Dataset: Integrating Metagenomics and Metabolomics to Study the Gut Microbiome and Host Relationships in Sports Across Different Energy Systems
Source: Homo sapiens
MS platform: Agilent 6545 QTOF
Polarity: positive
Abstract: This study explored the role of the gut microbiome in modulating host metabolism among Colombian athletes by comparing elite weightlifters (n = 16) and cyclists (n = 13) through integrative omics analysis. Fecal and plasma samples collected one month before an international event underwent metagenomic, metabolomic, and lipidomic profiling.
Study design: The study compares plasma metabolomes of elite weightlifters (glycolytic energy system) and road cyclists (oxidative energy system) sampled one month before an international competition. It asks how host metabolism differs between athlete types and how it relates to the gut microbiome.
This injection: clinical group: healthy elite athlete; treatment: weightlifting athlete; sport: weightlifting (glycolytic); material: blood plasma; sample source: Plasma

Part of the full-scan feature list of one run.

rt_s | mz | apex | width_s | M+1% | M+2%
588 | 394.296 | 4.3e3 | 4 | - | -
588 | 1087.126 | 2.0e3 | 21 | - | -
589 | 84.937 | 1.2e3 | 21 | - | -
590 | 1087.563 | 1.3e3 | 8 | - | -
591 | 316.340 | 4.1e3 | 9 | - | -
591 | 585.270 | 2.4e3 | 4 | - | -
591 | 235.133 | 1.6e3 | 5 | - | -
591 | 198.186 | 1.3e3 | 6 | - | -
591 | 1079.186 | 1.2e3 | 27 | - | -
593 | 355.070 | 1.8e3 | 4 | - | -
595 | 277.253 | 1.8e3 | 9 | - | -
595 | 1079.061 | 1.7e3 | 13 | - | -
596 | 145.101 | 1.3e3 | 5 | - | -
597 | 295.119 | 7.8e3 | 5 | - | -
597 | 133.065 | 7.0e3 | 5 | - | -
597 | 103.055 | 6.4e3 | 5 | - | -
597 | 397.202 | 5.9e3 | 5 | 27 | -
597 | 184.074 | 4.4e3 | 5 | - | -
597 | 446.255 | 3.5e3 | 5 | 34 | -
597 | 120.110 | 2.6e3 | 4 | - | -
597 | 1079.312 | 2.2e3 | 10 | - | -
597 | 69.034 | 1.9e3 | 4 | - | -
597 | 118.098 | 1.3e3 | 9 | - | -
598 | 105.070 | 7.4e3 | 5 | - | -
598 | 77.039 | 6.2e3 | 5 | - | -
598 | 91.054 | 5.6e3 | 5 | - | -
598 | 117.070 | 5.4e3 | 5 | - | -
598 | 111.044 | 5.0e3 | 4 | - | -
598 | 460.270 | 4.7e3 | 5 | - | -
598 | 867.372 | 4.6e3 | 3 | - | -
598 | 263.128 | 3.9e3 | 4 | - | -
598 | 83.049 | 1.6e3 | 4 | - | -
598 | 115.054 | 1.3e3 | 6 | - | -
598 | 147.079 | 1.3e3 | 5 | - | -
598 | 133.087 | 1.2e3 | 7 | - | -
599 | 70.942 | 1.7e3 | 5 | - | -
599 | 149.133 | 1.3e3 | 3 | - | -
599 | 133.102 | 1.3e3 | 5 | - | -
599 | 1087.050 | 1.2e3 | 6 | - | -
600 | 177.128 | 8.4e3 | 5 | - | -
600 | 273.111 | 2.7e3 | 4 | - | -
600 | 195.066 | 2.5e3 | 4 | - | -
600 | 1015.764 | 1.2e3 | 11 | - | -
601 | 159.116 | 1.4e3 | 5 | - | -
602 | 149.060 | 4.0e3 | 8 | - | -
602 | 95.049 | 2.1e3 | 5 | - | -
602 | 1087.381 | 1.5e3 | 22 | - | -
603 | 167.071 | 5.9e3 | 4 | - | -
603 | 121.029 | 4.1e3 | 4 | - | -
603 | 243.139 | 2.7e3 | 6 | - | -
603 | 227.201 | 1.8e3 | 7 | - | -
603 | 150.113 | 1.6e3 | 8 | - | -
603 | 165.055 | 1.2e3 | 34 | - | -
604 | 106.087 | 7.5e3 | 5 | - | -
604 | 310.236 | 3.0e3 | 4 | - | -
604 | 201.127 | 1.7e3 | 5 | - | -
604 | 1086.944 | 1.2e3 | 15 | - | -
605 | 272.295 | 2.1e3 | 5 | - | -
606 | 362.246 | 3.4e3 | 4 | - | -
606 | 344.280 | 3.3e3 | 5 | 22 | -
606 | 1023.244 | 1.3e3 | 19 | - | -
608 | 118.943 | 1.6e3 | 4 | - | -
608 | 158.191 | 1.3e3 | 3 | - | -
610 | 370.296 | 6.1e3 | 4 | - | -
611 | 396.311 | 5.6e3 | 4 | - | -
611 | 518.325 | 4.3e3 | 4 | 24 | -
612 | 584.263 | 6.7e3 | 4 | - | -
612 | 583.254 | 1.7e3 | 4 | - | -
613 | 104.107 | 6.3e3 | 5 | - | -
613 | 184.073 | 6.2e3 | 5 | - | -
613 | 119.086 | 5.7e3 | 4 | - | -
613 | 415.213 | 4.6e3 | 4 | 41 | -
613 | 437.193 | 4.0e3 | 5 | 30 | -
613 | 101.060 | 3.2e3 | 4 | - | -
613 | 606.259 | 2.9e3 | 4 | 46 | -
613 | 567.227 | 2.5e3 | 4 | - | -
613 | 557.198 | 2.1e3 | 4 | - | -
613 | 510.277 | 2.1e3 | 5 | - | -
613 | 568.232 | 1.7e3 | 4 | - | -
613 | 450.298 | 1.6e3 | 4 | - | -
613 | 140.069 | 1.5e3 | 6 | - | -
613 | 111.044 | 1.5e3 | 7 | - | -
614 | 429.301 | 2.4e3 | 3 | - | -
615 | 106.086 | 6.9e3 | 4 | - | -
615 | 542.323 | 3.1e3 | 5 | 44 | -
615 | 228.269 | 2.4e3 | 7 | - | -
615 | 360.328 | 2.4e3 | 4 | - | -
615 | 298.311 | 1.4e3 | 4 | - | -
615 | 338.214 | 1.3e3 | 4 | - | -
617 | 272.295 | 6.6e3 | 5 | - | -
619 | 316.354 | 2.4e3 | 3 | - | -
619 | 122.054 | 1.2e3 | 14 | - | -
620 | 512.334 | 3.0e3 | 6 | - | -
620 | 282.279 | 3.0e3 | 7 | - | -
620 | 476.277 | 2.2e3 | 5 | - | -
621 | 102.092 | 1.5e3 | 11 | - | -
621 | 1087.188 | 1.2e3 | 10 | - | -
623 | 184.073 | 4.8e3 | 5 | - | -
623 | 132.102 | 1.4e3 | 11 | - | -
624 | 382.272 | 3.6e3 | 6 | 21 | -
624 | 284.295 | 1.4e3 | 5 | - | -
624 | 500.277 | 1.4e3 | 4 | - | -
625 | 374.326 | 1.7e3 | 5 | - | -
625 | 486.379 | 1.6e3 | 3 | - | -
625 | 1079.235 | 1.2e3 | 4 | - | -
627 | 102.946 | 1.6e3 | 8 | - | -
627 | 416.338 | 1.3e3 | 6 | - | -
628 | 298.311 | 4.3e3 | 7 | - | -
628 | 81.938 | 2.1e3 | 50 | - | -
628 | 106.086 | 1.9e3 | 6 | - | -
629 | 77.039 | 3.7e3 | 7 | - | -
630 | 300.290 | 2.6e3 | 4 | - | -
631 | 258.279 | 8.1e3 | 5 | 17 | -
631 | 255.138 | 4.4e3 | 4 | - | -
631 | 314.306 | 2.5e3 | 4 | - | -
631 | 509.337 | 1.4e3 | 4 | - | -
632 | 272.295 | 6.3e3 | 5 | 25 | -
632 | 490.353 | 1.3e3 | 4 | - | -
633 | 360.348 | 7.7e3 | 4 | - | -
633 | 357.279 | 5.3e3 | 4 | - | -
633 | 229.086 | 2.7e3 | 4 | - | -
633 | 151.039 | 1.7e3 | 7 | - | -
633 | 337.274 | 1.4e3 | 4 | - | -
633 | 121.101 | 1.3e3 | 6 | - | -
634 | 256.300 | 8.1e3 | 5 | - | -
634 | 305.117 | 7.9e3 | 5 | - | -
634 | 452.277 | 5.6e3 | 5 | - | -
634 | 332.316 | 3.2e3 | 3 | - | -
634 | 117.935 | 1.6e3 | 5 | - | -
634 | 327.100 | 1.5e3 | 5 | - | -
635 | 305.337 | 2.3e3 | 5 | - | -
636 | 344.280 | 1.7e3 | 8 | - | -
637 | 224.128 | 3.8e3 | 50 | - | -
637 | 422.327 | 3.3e3 | 5 | - | -
637 | 80.940 | 1.5e3 | 33 | - | -
638 | 516.307 | 8.2e3 | 4 | 29 | -
638 | 104.107 | 6.5e3 | 5 | - | -
638 | 536.294 | 2.9e3 | 5 | - | -
638 | 548.244 | 1.6e3 | 3 | - | -
638 | 532.281 | 1.6e3 | 4 | - | -
638 | 604.282 | 1.3e3 | 6 | - | -
639 | 584.263 | 6.5e3 | 5 | - | -
639 | 184.074 | 6.2e3 | 7 | 9 | -
639 | 632.275 | 2.5e3 | 4 | - | -
639 | 593.243 | 2.3e3 | 5 | - | -
639 | 583.212 | 2.2e3 | 4 | 50 | -
639 | 361.274 | 1.6e3 | 4 | - | -
639 | 583.253 | 1.6e3 | 5 | - | -
639 | 476.314 | 1.4e3 | 6 | - | -
639 | 603.294 | 1.2e3 | 4 | - | -
639 | 225.130 | 1.2e3 | 9 | - | -
641 | 281.051 | 6.4e3 | 4 | - | -
641 | 225.043 | 5.1e3 | 4 | - | -
641 | 297.083 | 3.0e3 | 7 | - | -
641 | 207.033 | 2.4e3 | 4 | - | -
641 | 282.053 | 2.4e3 | 4 | - | -
641 | 209.011 | 2.1e3 | 4 | - | -
641 | 337.075 | 1.2e3 | 7 | - | -
641 | 504.306 | 1.2e3 | 4 | - | -
642 | 76.943 | 1.3e3 | 21 | - | -
643 | 544.341 | 2.3e3 | 5 | - | -
643 | 235.206 | 2.2e3 | 10 | - | -
643 | 495.371 | 1.5e3 | 6 | - | -
644 | 107.049 | 3.1e3 | 17 | - | -
644 | 282.280 | 1.8e3 | 4 | - | -
644 | 299.307 | 1.8e3 | 4 | - | -
645 | 112.099 | 1.2e3 | 18 | - | -
645 | 314.306 | 8.0e3 | 4 | 15 | -
645 | 296.295 | 3.3e3 | 5 | - | -
645 | 412.321 | 3.2e3 | 6 | 30 | -
645 | 72.946 | 1.3e3 | 78 | - | -
645 | 286.312 | 1.3e3 | 4 | - | -
646 | 288.253 | 1.2e3 | 12 | - | -
647 | 418.307 | 3.8e3 | 4 | 42 | -
647 | 442.353 | 1.4e3 | 8 | - | -
650 | 579.293 | 7.6e3 | 5 | 31 | -
651 | 295.227 | 4.9e3 | 5 | - | -
651 | 269.117 | 4.9e3 | 4 | - | -
651 | 242.285 | 1.7e3 | 8 | - | -
652 | 385.274 | 4.4e3 | 4 | - | -
652 | 409.221 | 2.1e3 | 4 | - | -
652 | 585.342 | 1.9e3 | 4 | - | -
652 | 277.217 | 1.9e3 | 6 | - | -
653 | 361.275 | 8.3e3 | 5 | 24 | -
653 | 562.309 | 7.6e3 | 4 | 22 | 17
653 | 526.293 | 7.0e3 | 4 | 37 | -
653 | 609.229 | 5.1e3 | 5 | - | -
653 | 658.293 | 2.8e3 | 5 | 41 | -
653 | 630.298 | 2.2e3 | 5 | - | -
653 | 640.286 | 2.2e3 | 4 | - | -
653 | 585.252 | 2.0e3 | 4 | 48 | -
653 | 588.314 | 1.8e3 | 5 | - | -
653 | 200.202 | 1.6e3 | 6 | - | -
653 | 612.236 | 1.5e3 | 6 | - | -
653 | 222.113 | 1.3e3 | 37 | - | -
653 | 625.247 | 1.2e3 | 4 | - | -
654 | 502.329 | 5.3e3 | 5 | 37 | -
654 | 483.248 | 3.2e3 | 4 | - | -
654 | 687.245 | 2.9e3 | 5 | - | -
654 | 574.258 | 2.6e3 | 5 | - | -
